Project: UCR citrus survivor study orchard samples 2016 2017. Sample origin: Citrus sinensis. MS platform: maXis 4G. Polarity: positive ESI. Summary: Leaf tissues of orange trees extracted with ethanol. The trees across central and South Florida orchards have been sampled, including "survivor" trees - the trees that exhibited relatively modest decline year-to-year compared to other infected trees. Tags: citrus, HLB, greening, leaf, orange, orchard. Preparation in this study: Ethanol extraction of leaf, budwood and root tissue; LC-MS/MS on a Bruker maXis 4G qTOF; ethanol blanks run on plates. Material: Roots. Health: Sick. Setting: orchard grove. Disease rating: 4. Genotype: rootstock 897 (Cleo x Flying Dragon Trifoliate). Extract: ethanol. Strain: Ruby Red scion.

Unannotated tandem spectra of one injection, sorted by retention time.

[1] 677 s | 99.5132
97.010 = 100
88.005 = 41
79.001 = 21
92.946 = 15
89.000 = 13

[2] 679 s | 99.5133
97.010 = 100
88.007 = 31
89.002 = 12
98.007 = 11
89.094 = 6

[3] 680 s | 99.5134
97.012 = 100
88.005 = 30

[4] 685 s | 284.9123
228.896 = 100
263.893 = 98
116.972 = 76
261.874 = 60
210.882 = 56
279.879 = 56
279.903 = 56
256.891 = 55
243.872 = 54
242.073 = 50
220.870 = 45
237.998 = 45
203.036 = 44
149.016 = 41
233.901 = 39
112.096 = 37
283.278 = 35
135.038 = 34
115.970 = 33
167.147 = 33
212.060 = 33
226.900 = 33
251.913 = 33
281.899 = 32
118.972 = 30
168.978 = 30
240.052 = 30
84.076 = 29

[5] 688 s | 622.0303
622.031 = 100
541.001 = 12
351.963 = 11
190.904 = 10
619.404 = 9
287.934 = 8
291.939 = 8
522.451 = 7
387.000 = 7
319.738 = 6
414.962 = 6
226.968 = 6
581.633 = 6
254.928 = 5
335.956 = 5
413.980 = 5
600.251 = 5
203.124 = 5
524.412 = 5
619.373 = 5
225.934 = 5
289.949 = 5
353.035 = 5
331.958 = 5
342.770 = 5
478.983 = 5
94.949 = 4
269.937 = 4

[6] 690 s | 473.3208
473.316 = 100
361.193 = 71
249.068 = 39
305.130 = 31
362.194 = 24
417.264 = 20
362.157 = 9
250.075 = 8
308.101 = 7
363.205 = 7
249.100 = 7
336.173 = 6
80.954 = 6
211.090 = 6
430.748 = 6
140.069 = 6
333.097 = 5
405.789 = 5
409.754 = 5
147.998 = 5
251.066 = 5
339.818 = 5
471.296 = 5
388.740 = 5
417.147 = 5
431.918 = 5
453.365 = 4
205.812 = 4

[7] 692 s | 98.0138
88.005 = 100

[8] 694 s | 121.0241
119.017 = 100
109.017 = 75
107.012 = 68
111.023 = 58
98.008 = 45
118.022 = 43
106.940 = 35
115.985 = 33
78.930 = 30
112.018 = 28
110.016 = 27
106.016 = 26
106.988 = 26
114.977 = 26
98.940 = 25
93.961 = 23
100.016 = 22
96.943 = 21
91.957 = 19
118.969 = 15
116.964 = 12
119.048 = 11

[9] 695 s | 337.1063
337.103 = 100
226.217 = 16
308.910 = 14
265.887 = 12
189.006 = 11
121.103 = 11
218.872 = 10
235.098 = 10
148.943 = 10
184.886 = 10
294.910 = 10
137.130 = 9
233.903 = 9
266.048 = 9
333.869 = 9
186.882 = 8
254.823 = 8
312.930 = 8
322.980 = 8
334.736 = 8
321.324 = 8
293.993 = 7
290.870 = 6

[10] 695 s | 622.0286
622.029 = 100
540.009 = 13
239.161 = 12
262.221 = 10
227.982 = 9
351.945 = 8
410.746 = 8
565.594 = 8
455.967 = 8
484.684 = 8
580.854 = 8
457.985 = 7
567.062 = 7
247.927 = 7
288.901 = 7
268.928 = 7
477.987 = 7
241.942 = 7
329.961 = 7
458.900 = 7
246.921 = 6
284.897 = 6
306.294 = 6
350.024 = 6
403.725 = 6
619.366 = 6
208.913 = 6
266.896 = 6

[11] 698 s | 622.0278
622.030 = 100
540.006 = 13
475.995 = 11
393.969 = 11
180.217 = 8
289.955 = 8
247.933 = 8
198.891 = 7
190.906 = 6
294.940 = 6
556.776 = 6
136.104 = 6
174.032 = 5
525.308 = 5
582.621 = 5
619.370 = 5
167.935 = 5
295.247 = 5
619.272 = 5
304.210 = 4
82.944 = 4
162.907 = 4
206.969 = 4
383.022 = 4
586.724 = 4
274.925 = 4
311.960 = 4
331.934 = 4

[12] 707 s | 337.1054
337.106 = 100
109.105 = 32
80.940 = 28
187.053 = 27
162.910 = 25
195.168 = 23
333.903 = 20
273.072 = 19
187.090 = 18
333.694 = 17
255.148 = 16
268.843 = 15
190.902 = 14
159.118 = 14
271.060 = 13
269.702 = 12

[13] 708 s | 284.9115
279.905 = 100
283.282 = 72
261.897 = 62
116.974 = 43
251.916 = 38
233.898 = 35
281.905 = 29
118.967 = 24
263.890 = 24
203.877 = 23
210.883 = 21
234.897 = 21
284.909 = 19
238.878 = 18
262.902 = 17
194.883 = 16
128.964 = 15
228.897 = 15
231.919 = 15
261.849 = 14
262.883 = 14
241.061 = 13
245.877 = 13
235.901 = 13
238.059 = 13
283.167 = 13
163.143 = 12
244.882 = 10

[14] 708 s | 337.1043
337.103 = 100
158.142 = 9
319.059 = 8
320.239 = 6
306.887 = 5
149.133 = 5
139.986 = 5
146.993 = 5
169.017 = 5
321.307 = 5
208.902 = 4
335.304 = 4
261.090 = 3

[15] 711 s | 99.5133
97.010 = 100
88.006 = 14
89.002 = 7
95.948 = 6
98.007 = 5

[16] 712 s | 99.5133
97.012 = 100
88.004 = 56
89.005 = 35
78.999 = 21

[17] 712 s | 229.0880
229.090 = 100
175.036 = 19
173.108 = 18
187.040 = 17
188.979 = 17
163.963 = 15
189.121 = 11
201.094 = 9
227.058 = 9
95.088 = 8
189.075 = 7
162.968 = 7
145.953 = 6
212.997 = 6

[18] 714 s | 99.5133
97.011 = 100
88.006 = 53
90.010 = 13
88.999 = 8
88.075 = 5

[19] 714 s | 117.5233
104.944 = 100
94.943 = 90
97.017 = 51
77.941 = 45
115.969 = 35

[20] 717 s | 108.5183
98.011 = 100
97.013 = 32
100.016 = 32
96.013 = 31
87.005 = 25

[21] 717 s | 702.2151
371.102 = 100
355.071 = 86
299.061 = 82
445.118 = 62
225.043 = 48
372.103 = 41
223.063 = 39
429.087 = 39
359.030 = 33
356.074 = 30
446.124 = 26
285.011 = 25
224.064 = 24
373.104 = 24
297.081 = 21
430.089 = 18
341.016 = 17
167.055 = 17
357.067 = 17
301.060 = 14
447.120 = 13
268.984 = 13
281.048 = 12
149.049 = 11
360.025 = 11
283.032 = 11
431.088 = 10
286.999 = 10

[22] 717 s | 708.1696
708.172 = 100
373.100 = 15
299.062 = 10
372.093 = 8
356.074 = 7
223.060 = 7
224.065 = 7
448.126 = 6
287.009 = 6
361.023 = 6
300.074 = 5
359.031 = 5
374.106 = 5
301.060 = 5
371.096 = 5
447.117 = 5
449.114 = 4
355.073 = 4
373.065 = 4
357.072 = 4
227.032 = 4
285.019 = 4
300.041 = 4
168.057 = 4
429.090 = 4
433.091 = 4
360.059 = 4
300.129 = 3

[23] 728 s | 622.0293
622.027 = 100
540.005 = 16
166.089 = 7
107.995 = 6
190.902 = 6
212.922 = 5
248.911 = 5
539.932 = 5
311.946 = 5
374.888 = 5
537.640 = 5
90.978 = 5
111.121 = 5
285.071 = 5
254.927 = 4
274.934 = 4
232.920 = 4
406.843 = 4
424.748 = 4
191.003 = 4
282.813 = 4
351.924 = 4
555.659 = 4
135.099 = 4
180.873 = 4
284.803 = 4
291.940 = 4
369.796 = 4

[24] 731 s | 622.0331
622.026 = 100
184.889 = 14
393.974 = 8
306.930 = 6
383.030 = 6
414.005 = 6
185.950 = 5
208.912 = 5
288.932 = 5
297.042 = 5
469.004 = 5
604.764 = 5
619.451 = 5
228.974 = 4
243.119 = 4
316.818 = 4
354.937 = 4
117.091 = 4
554.698 = 4
577.625 = 4
457.214 = 4
77.889 = 4
306.997 = 4
309.955 = 4
310.954 = 4
486.770 = 4
255.290 = 4
350.916 = 4

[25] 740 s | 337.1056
337.104 = 100
325.749 = 10
144.140 = 8
98.065 = 6
317.124 = 6
310.071 = 5
335.199 = 5
82.937 = 5
270.846 = 5
200.860 = 4
218.122 = 4
218.926 = 4
207.195 = 4
334.037 = 3

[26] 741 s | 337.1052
337.104 = 100
208.919 = 15
122.059 = 13
295.002 = 10
312.950 = 10
137.060 = 8
83.084 = 7
202.988 = 7
309.100 = 7
321.315 = 7
310.993 = 6
335.226 = 6
335.114 = 6
326.902 = 5
329.845 = 5
213.045 = 4

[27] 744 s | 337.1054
337.105 = 100
335.320 = 19
295.018 = 11
318.087 = 10
218.872 = 10
221.895 = 9
107.085 = 9
216.173 = 9
335.206 = 8
89.063 = 7
190.902 = 7
203.008 = 7
304.781 = 6
189.910 = 5
255.189 = 5

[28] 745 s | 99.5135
97.011 = 100
88.008 = 18
98.011 = 9

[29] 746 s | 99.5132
97.010 = 100
88.006 = 15

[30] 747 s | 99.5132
97.010 = 100
88.008 = 55
83.089 = 35
74.938 = 30
79.002 = 23
98.007 = 23

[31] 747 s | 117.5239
76.931 = 100
109.017 = 43
94.946 = 41
92.947 = 34
75.937 = 29

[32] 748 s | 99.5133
99.514 = 100
97.008 = 75
82.068 = 18
87.387 = 14
97.513 = 12

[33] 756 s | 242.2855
242.283 = 100
160.915 = 12
218.029 = 11
85.103 = 11
212.081 = 10
175.041 = 9
184.888 = 9
228.906 = 8
155.019 = 8
176.977 = 8
155.980 = 7
185.887 = 7
187.040 = 7
187.148 = 7
159.097 = 6
179.982 = 5
196.970 = 5
189.058 = 5
162.898 = 5

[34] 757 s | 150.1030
150.101 = 100
122.078 = 14
134.072 = 14
132.057 = 11
110.064 = 11
124.140 = 9
116.972 = 6

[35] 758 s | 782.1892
782.188 = 100
299.064 = 28
355.071 = 25
356.068 = 23
301.057 = 21
371.102 = 19
225.041 = 16
446.112 = 15
223.057 = 14
447.117 = 14
149.044 = 13
227.039 = 11
360.024 = 11
286.011 = 11
361.029 = 10
285.007 = 9
373.110 = 9
283.046 = 9
779.225 = 8
779.253 = 8
167.059 = 8
239.098 = 8
778.214 = 8
300.031 = 7
357.067 = 7
522.156 = 7
538.123 = 7
300.072 = 7

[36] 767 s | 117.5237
77.943 = 100
74.938 = 92
112.955 = 88

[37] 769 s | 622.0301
622.030 = 100
190.901 = 29
619.361 = 19
558.021 = 18
539.998 = 14
245.934 = 13
342.778 = 13
352.809 = 13
237.115 = 10
291.935 = 10
333.038 = 9
190.972 = 9
291.123 = 8
576.606 = 8
284.819 = 8
620.371 = 8
145.105 = 7
216.921 = 7
250.871 = 7
308.832 = 7
352.222 = 7
162.908 = 6
247.935 = 6
455.992 = 6
264.982 = 6
376.148 = 6
148.961 = 6
250.996 = 6

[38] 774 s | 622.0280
622.031 = 100
190.902 = 23
619.378 = 16
540.009 = 16
285.822 = 12
620.118 = 10
586.559 = 10
484.695 = 10
331.249 = 9
394.970 = 9
284.817 = 9
191.907 = 8
287.161 = 8
246.934 = 8
177.114 = 8
303.768 = 7
582.035 = 7
583.926 = 7
402.753 = 7
486.784 = 7
518.297 = 7
534.615 = 7
247.937 = 7
282.313 = 7
287.951 = 7
292.919 = 7
413.980 = 7
508.675 = 7

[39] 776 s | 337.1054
337.105 = 100
321.309 = 6
192.905 = 6
114.094 = 5
256.268 = 5
307.113 = 5
107.969 = 5
135.000 = 5
324.255 = 5
89.060 = 4
109.103 = 4
228.043 = 4
292.091 = 4
142.131 = 4
174.105 = 3
185.105 = 3
201.081 = 3
194.009 = 3
315.043 = 3
315.928 = 3
206.883 = 3
253.725 = 3
198.068 = 2

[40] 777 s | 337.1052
337.105 = 100
308.903 = 9
83.086 = 8
184.889 = 8
239.224 = 7
234.898 = 6
335.179 = 5
226.953 = 5
270.954 = 5
290.010 = 5
321.308 = 4
193.013 = 4
261.129 = 4

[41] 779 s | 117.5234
92.952 = 100
85.041 = 74

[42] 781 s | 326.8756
261.894 = 100
279.906 = 92
90.977 = 39
325.205 = 35
284.913 = 25
158.965 = 24
233.902 = 21
159.969 = 20
256.896 = 19
263.892 = 18
238.878 = 17
239.879 = 16
235.887 = 15
310.240 = 15
325.107 = 14
160.899 = 13
159.076 = 13
217.909 = 13
256.867 = 13
259.099 = 13
284.815 = 12
260.763 = 12
325.340 = 12
236.912 = 11
237.885 = 11
144.075 = 10
212.872 = 10
259.857 = 10

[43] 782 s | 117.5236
85.043 = 100
115.970 = 78
94.946 = 66
76.935 = 53

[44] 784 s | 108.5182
88.004 = 100
98.015 = 97
93.961 = 69
97.007 = 46

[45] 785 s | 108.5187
97.012 = 100
97.948 = 79

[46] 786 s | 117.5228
112.922 = 100
76.934 = 87
115.939 = 84
107.943 = 55

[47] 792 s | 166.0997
166.100 = 100
124.085 = 30
148.091 = 13
126.067 = 13
123.089 = 10
138.066 = 9
136.103 = 8
119.950 = 7
147.063 = 7
149.122 = 6
109.103 = 6
124.056 = 6
151.051 = 6
125.082 = 6

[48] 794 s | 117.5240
107.005 = 100
112.956 = 80
113.024 = 75

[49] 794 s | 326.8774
261.896 = 100
279.909 = 82
90.976 = 58
158.964 = 47
228.894 = 44
263.885 = 32
243.889 = 28
284.915 = 27
285.908 = 21
235.895 = 20
262.894 = 17
282.916 = 17
325.186 = 16
162.917 = 15
252.904 = 15
281.901 = 15
283.317 = 14
176.879 = 14
239.872 = 14
304.861 = 13
80.950 = 13
257.033 = 13
194.864 = 12
214.072 = 12
225.105 = 12
289.139 = 12
221.095 = 12
302.928 = 12

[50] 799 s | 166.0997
166.102 = 100
124.087 = 72
125.083 = 27
148.090 = 21
119.007 = 11
124.010 = 10
126.079 = 10
83.059 = 9
138.100 = 8
147.091 = 6
109.064 = 4

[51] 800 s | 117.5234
75.055 = 100
74.939 = 94
76.935 = 78
